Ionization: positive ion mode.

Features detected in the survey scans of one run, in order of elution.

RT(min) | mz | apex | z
6.45 | 154.988 | 2.4e1 | -
6.46 | 100.510 | 1.8e1 | -
6.47 | 729.214 | 1.0e2 | -
6.47 | 419.100 | 8.1e1 | -
6.47 | 112.017 | 4.6e1 | -
6.47 | 110.021 | 2.4e1 | -
6.48 | 258.885 | 1.3e1 | -
6.49 | 166.089 | 2.4e1 | -
6.52 | 1704.823 | 1.3e1 | -
6.53 | 143.969 | 1.3e1 | -
6.53 | 113.021 | 6.7e0 | -
6.53 | 983.370 | 6.1e0 | -
6.54 | 1023.408 | 1.1e1 | -
6.54 | 117.958 | 9.4e0 | -
6.55 | 1123.144 | 2.2e1 | -
6.56 | 110.019 | 2.6e1 | -
6.56 | 241.889 | 1.9e1 | -
6.57 | 141.966 | 6.7e1 | -
6.57 | 114.077 | 9.7e0 | -
6.58 | 171.997 | 2.4e1 | -
6.61 | 315.234 | 6.2e1 | -
6.61 | 297.240 | 1.2e1 | -
6.62 | 800.299 | 4.8e1 | -
6.63 | 186.970 | 4.4e1 | -
6.63 | 769.363 | 3.0e1 | -
6.64 | 111.524 | 1.4e1 | -
6.64 | 156.980 | 1.3e1 | -
6.64 | 113.023 | 6.1e0 | -
6.65 | 114.969 | 1.6e1 | -
6.66 | 172.985 | 1.2e1 | -
6.67 | 130.970 | 8.6e1 | -
6.68 | 141.965 | 6.4e1 | -
6.68 | 111.982 | 3.0e1 | -
6.68 | 115.964 | 2.1e1 | -
6.69 | 128.956 | 7.7e1 | -
6.69 | 182.987 | 1.7e1 | -
6.71 | 112.016 | 3.8e1 | -
6.71 | 112.962 | 1.7e1 | -
6.72 | 111.986 | 3.1e1 | -
6.72 | 117.958 | 9.1e0 | -
6.73 | 241.886 | 1.6e1 | -
6.74 | 557.177 | 4.2e1 | -
6.76 | 1461.532 | 2.7e1 | -
6.76 | 113.967 | 8.3e1 | -
6.76 | 143.955 | 1.2e1 | -
6.76 | 169.984 | 1.2e1 | -
6.78 | 111.983 | 2.5e1 | -
6.79 | 974.371 | 3.7e1 | -
6.80 | 110.522 | 6.1e0 | -
6.81 | 159.974 | 2.1e1 | -
6.81 | 127.966 | 7.1e0 | -
6.82 | 114.077 | 1.0e1 | -
6.84 | 186.960 | 5.6e1 | -
6.84 | 171.997 | 1.5e1 | -
6.86 | 141.961 | 6.9e1 | -
6.86 | 111.518 | 1.3e1 | -
6.87 | 111.986 | 2.6e1 | -
6.89 | 110.022 | 2.5e1 | -
6.89 | 100.508 | 2.2e1 | -
6.89 | 102.096 | 8.1e0 | -
6.92 | 112.960 | 2.1e1 | -
6.93 | 112.967 | 2.4e1 | -
6.93 | 149.951 | 1.0e1 | -
6.95 | 186.964 | 5.8e1 | -
6.95 | 184.989 | 1.3e1 | -
6.96 | 113.966 | 8.0e1 | 1
6.96 | 141.964 | 6.3e1 | -
6.98 | 491.137 | 1.1e1 | -
6.98 | 139.027 | 8.4e0 | -
6.99 | 600.305 | 3.9e1 | -
6.99 | 100.011 | 1.2e1 | -
7.00 | 115.970 | 2.1e1 | -
7.00 | 110.014 | 2.0e1 | -
7.01 | 1705.026 | 1.1e1 | -
7.02 | 100.511 | 2.1e1 | -
7.03 | 1461.216 | 1.5e1 | -
7.04 | 112.015 | 4.4e1 | -
7.05 | 112.527 | 8.9e0 | -
7.07 | 102.092 | 1.1e1 | -
7.08 | 100.505 | 1.8e1 | -
7.09 | 186.960 | 4.8e1 | -
7.10 | 128.953 | 7.3e1 | -
7.10 | 112.018 | 4.1e1 | -
7.10 | 111.982 | 2.2e1 | -
7.10 | 258.882 | 8.1e0 | -
7.11 | 141.966 | 7.3e1 | -
7.11 | 559.266 | 3.7e1 | -
7.11 | 154.984 | 1.3e1 | -
7.15 | 709.371 | 6.8e1 | -
7.15 | 301.072 | 3.3e1 | -
7.15 | 674.309 | 1.5e1 | -
7.15 | 177.132 | 9.5e1 | -
7.15 | 367.192 | 7.7e1 | -
7.15 | 732.345 | 3.1e1 | -
7.15 | 171.103 | 3.0e1 | -
7.15 | 107.089 | 2.7e1 | -
7.16 | 311.223 | 1.1e2 | -
7.16 | 159.122 | 9.1e1 | -
7.16 | 487.350 | 7.0e1 | -
7.16 | 384.157 | 5.1e1 | -
